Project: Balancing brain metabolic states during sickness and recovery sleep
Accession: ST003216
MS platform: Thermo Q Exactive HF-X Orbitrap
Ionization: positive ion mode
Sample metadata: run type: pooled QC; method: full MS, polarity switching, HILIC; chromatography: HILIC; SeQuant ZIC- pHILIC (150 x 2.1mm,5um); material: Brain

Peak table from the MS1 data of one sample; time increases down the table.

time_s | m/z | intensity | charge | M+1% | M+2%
680 | 659.593 | 4.3e5 | - | - | -
680 | 779.519 | 3.0e5 | - | - | -
681 | 105.104 | 7.1e5 | - | - | -
682 | 210.061 | 4.6e6 | - | - | -
682 | 195.977 | 6.4e5 | - | - | -
682 | 714.642 | 5.3e5 | - | - | -
682 | 354.914 | 3.4e5 | - | - | -
682 | 167.107 | 2.8e5 | - | - | -
683 | 176.976 | 2.2e6 | - | - | -
683 | 259.966 | 5.0e5 | - | - | -
685 | 147.029 | 3.8e5 | - | - | -
686 | 211.064 | 5.1e5 | - | - | -
686 | 101.071 | 3.1e5 | - | - | -
686 | 193.034 | 3.0e5 | - | - | -
687 | 129.018 | 6.3e5 | - | - | -
687 | 265.112 | 5.8e5 | - | - | -
687 | 659.977 | 3.1e5 | - | - | -
688 | 176.991 | 1.7e6 | - | - | -
688 | 91.054 | 9.8e5 | - | - | -
688 | 139.003 | 5.1e5 | - | - | -
688 | 621.693 | 3.3e5 | - | - | -
688 | 194.007 | 3.0e5 | - | - | -
689 | 184.073 | 1.5e6 | - | - | -
690 | 135.101 | 3.0e6 | - | - | -
691 | 176.967 | 1.9e6 | - | - | -
691 | 176.967 | 1.5e6 | - | - | -
691 | 352.922 | 6.7e5 | - | - | -
691 | 414.862 | 4.1e5 | - | - | -
691 | 406.145 | 3.5e5 | - | - | -
692 | 122.081 | 2.5e6 | 1 | 6 | -
692 | 714.725 | 4.9e5 | - | - | -
692 | 621.442 | 4.6e5 | - | - | -
692 | 212.089 | 4.5e5 | - | - | -
692 | 212.071 | 3.2e5 | - | - | -
694 | 322.992 | 5.4e6 | 1 | 7 | -
694 | 176.977 | 1.4e6 | - | - | -
694 | 516.967 | 1.1e6 | - | - | -
694 | 614.772 | 3.7e5 | - | - | -
695 | 341.003 | 2.2e6 | 1 | 8 | -
695 | 176.951 | 1.3e6 | - | - | -
695 | 692.930 | 4.3e5 | - | - | -
695 | 212.119 | 3.6e5 | - | - | -
695 | 492.877 | 3.3e5 | - | - | -
695 | 224.076 | 2.6e5 | - | - | -
696 | 621.192 | 3.1e5 | - | - | -
696 | 87.044 | 2.6e5 | - | - | -
697 | 306.075 | 3.2e5 | - | - | -
698 | 176.952 | 1.5e6 | - | - | -
698 | 333.940 | 7.5e5 | - | - | -
699 | 132.102 | 2.4e6 | - | - | -
699 | 175.144 | 1.0e6 | - | - | -
699 | 316.914 | 4.5e5 | - | - | -
700 | 86.060 | 1.3e6 | - | - | -
700 | 176.980 | 4.3e5 | - | - | -
700 | 95.997 | 3.4e5 | - | - | -
701 | 104.071 | 5.9e6 | - | - | -
701 | 176.953 | 1.2e6 | - | - | -
701 | 212.101 | 5.0e5 | - | - | -
701 | 152.071 | 4.9e5 | - | - | -
701 | 213.095 | 3.7e5 | - | - | -
703 | 464.081 | 5.4e6 | 1 | 14 | 2
703 | 98.984 | 2.1e6 | - | - | -
703 | 176.990 | 1.4e6 | - | - | -
703 | 194.020 | 5.6e5 | - | - | -
703 | 621.442 | 5.3e5 | - | - | -
703 | 212.120 | 3.4e5 | - | - | -
705 | 135.101 | 2.8e6 | - | - | -
706 | 194.084 | 4.2e6 | - | - | -
707 | 178.133 | 4.0e5 | - | - | -
708 | 122.081 | 2.9e6 | - | - | -
708 | 134.117 | 2.7e5 | - | - | -
709 | 212.090 | 4.6e5 | - | - | -
709 | 434.880 | 3.5e5 | - | - | -
710 | 176.980 | 3.7e5 | - | - | -
710 | 710.076 | 3.6e5 | - | - | -
711 | 321.912 | 1.2e6 | - | - | -
711 | 176.954 | 9.3e5 | - | - | -
711 | 275.943 | 5.7e5 | - | - | -
711 | 258.916 | 4.2e5 | - | - | -
711 | 334.924 | 3.8e5 | - | - | -
711 | 456.850 | 3.7e5 | - | - | -
711 | 632.813 | 3.4e5 | - | - | -
711 | 362.939 | 2.6e5 | - | - | -
713 | 352.988 | 3.4e5 | - | - | -
714 | 203.150 | 2.3e6 | 1 | 11 | 5
714 | 176.990 | 1.3e6 | - | - | -
714 | 194.020 | 4.9e5 | - | - | -
714 | 95.997 | 3.5e5 | - | - | -
715 | 124.087 | 2.3e6 | - | - | -
715 | 136.062 | 2.2e6 | - | - | -
715 | 176.977 | 1.1e6 | - | - | -
716 | 176.967 | 1.6e6 | - | - | -
716 | 193.993 | 6.4e5 | - | - | -
716 | 212.089 | 4.9e5 | - | - | -
716 | 406.145 | 4.1e5 | - | - | -
717 | 523.997 | 3.3e5 | - | - | -
719 | 98.984 | 2.1e6 | - | - | -
719 | 341.003 | 1.3e6 | 1 | 7 | -
719 | 176.952 | 1.2e6 | - | - | -
719 | 516.967 | 4.3e5 | - | - | -
719 | 176.984 | 2.8e5 | - | - | -
720 | 148.097 | 3.8e5 | - | - | -
720 | 358.029 | 2.6e5 | - | - | -
722 | 692.930 | 4.1e5 | - | - | -
723 | 510.888 | 2.8e5 | - | - | -
724 | 238.024 | 5.3e5 | - | - | -
724 | 95.997 | 3.5e5 | - | - | -
725 | 176.990 | 1.1e6 | - | - | -
725 | 193.993 | 4.7e5 | - | - | -
725 | 194.019 | 4.2e5 | - | - | -
725 | 352.988 | 3.2e5 | - | - | -
725 | 212.120 | 3.1e5 | - | - | -
725 | 413.987 | 2.9e5 | - | - | -
726 | 104.071 | 4.7e6 | - | - | -
728 | 114.066 | 3.7e6 | - | - | -
728 | 135.101 | 3.1e6 | - | - | -
729 | 128.107 | 3.1e6 | - | - | -
729 | 132.102 | 2.9e6 | - | - | -
729 | 124.087 | 2.8e6 | - | - | -
729 | 136.062 | 2.6e6 | 1 | 6 | -
729 | 164.128 | 5.7e5 | - | - | -
729 | 213.095 | 3.8e5 | - | - | -
729 | 106.086 | 2.6e5 | - | - | -
731 | 176.951 | 1.1e6 | - | - | -
731 | 397.920 | 4.7e5 | - | - | -
731 | 212.089 | 3.6e5 | - | - | -
733 | 352.923 | 5.2e5 | - | - | -
733 | 84.081 | 3.5e5 | - | - | -
733 | 352.881 | 3.5e5 | - | - | -
735 | 114.066 | 3.4e6 | - | - | -
735 | 176.952 | 1.0e6 | - | - | -
735 | 130.086 | 1.0e6 | - | - | -
735 | 193.976 | 4.1e5 | - | - | -
735 | 212.070 | 3.3e5 | - | - | -
736 | 124.087 | 2.3e6 | - | - | -
739 | 130.050 | 3.0e6 | - | - | -
739 | 135.101 | 2.7e6 | - | - | -
739 | 193.993 | 5.0e5 | - | - | -
739 | 212.089 | 4.3e5 | - | - | -
741 | 98.984 | 2.0e6 | - | - | -
741 | 176.967 | 1.3e6 | - | - | -
741 | 176.990 | 1.0e6 | - | - | -
742 | 86.060 | 2.0e6 | - | - | -
742 | 103.087 | 8.0e5 | - | - | -
742 | 100.112 | 5.5e5 | - | - | -
743 | 194.019 | 3.9e5 | - | - | -
744 | 401.879 | 4.4e5 | - | - | -
744 | 352.988 | 3.4e5 | - | - | -
744 | 212.119 | 3.3e5 | - | - | -
744 | 536.816 | 2.6e5 | - | - | -
748 | 98.984 | 1.8e6 | - | - | -
750 | 130.050 | 3.0e6 | - | - | -
750 | 132.102 | 2.7e6 | - | - | -
750 | 128.107 | 2.3e6 | - | - | -
750 | 352.945 | 6.6e5 | - | - | -
751 | 104.071 | 5.6e6 | - | - | -
751 | 122.081 | 2.6e6 | - | - | -
754 | 191.139 | 6.5e5 | - | - | -
755 | 193.992 | 3.9e5 | - | - | -
757 | 352.948 | 5.3e5 | - | - | -
757 | 352.922 | 5.0e5 | - | - | -
757 | 352.923 | 5.0e5 | - | - | -
757 | 352.880 | 3.3e5 | - | - | -
759 | 98.984 | 1.9e6 | - | - | -
759 | 176.952 | 9.6e5 | - | - | -
759 | 712.848 | 2.7e5 | - | - | -
761 | 135.101 | 2.7e6 | - | - | -
762 | 322.076 | 3.6e6 | 1 | 11 | -
762 | 194.001 | 9.8e5 | - | - | -
762 | 304.066 | 3.4e5 | - | - | -
763 | 116.071 | 5.6e5 | - | - | -
764 | 98.984 | 1.6e6 | - | - | -
764 | 133.097 | 5.0e5 | - | - | -
765 | 122.081 | 2.8e6 | - | - | -
765 | 193.993 | 3.9e5 | - | - | -
768 | 212.101 | 4.3e5 | - | - | -
769 | 104.071 | 5.5e6 | - | - | -
769 | 144.102 | 1.5e6 | - | - | -
770 | 132.102 | 2.4e6 | - | - | -
770 | 176.967 | 9.7e5 | - | - | -
772 | 144.102 | 2.0e6 | 1 | 7 | -
772 | 72.081 | 6.0e5 | - | - | -
772 | 84.081 | 2.8e5 | - | - | -
773 | 176.991 | 7.3e5 | - | - | -
773 | 123.594 | 5.5e5 | - | - | -
774 | 98.984 | 1.7e6 | - | - | -
774 | 352.923 | 5.3e5 | - | - | -
775 | 128.107 | 2.2e6 | - | - | -
778 | 104.070 | 5.6e6 | - | - | -
779 | 176.965 | 6.4e5 | - | - | -
780 | 114.066 | 3.2e6 | - | - | -
780 | 135.101 | 2.8e6 | - | - | -
780 | 136.062 | 2.1e6 | - | - | -
780 | 98.984 | 1.6e6 | - | - | -
781 | 176.990 | 8.8e5 | - | - | -
782 | 255.097 | 2.9e5 | - | - | -
782 | 95.997 | 2.7e5 | - | - | -
783 | 137.071 | 4.1e6 | 1 | 7 | -
783 | 114.066 | 3.1e6 | - | - | -
783 | 212.090 | 4.0e5 | - | - | -
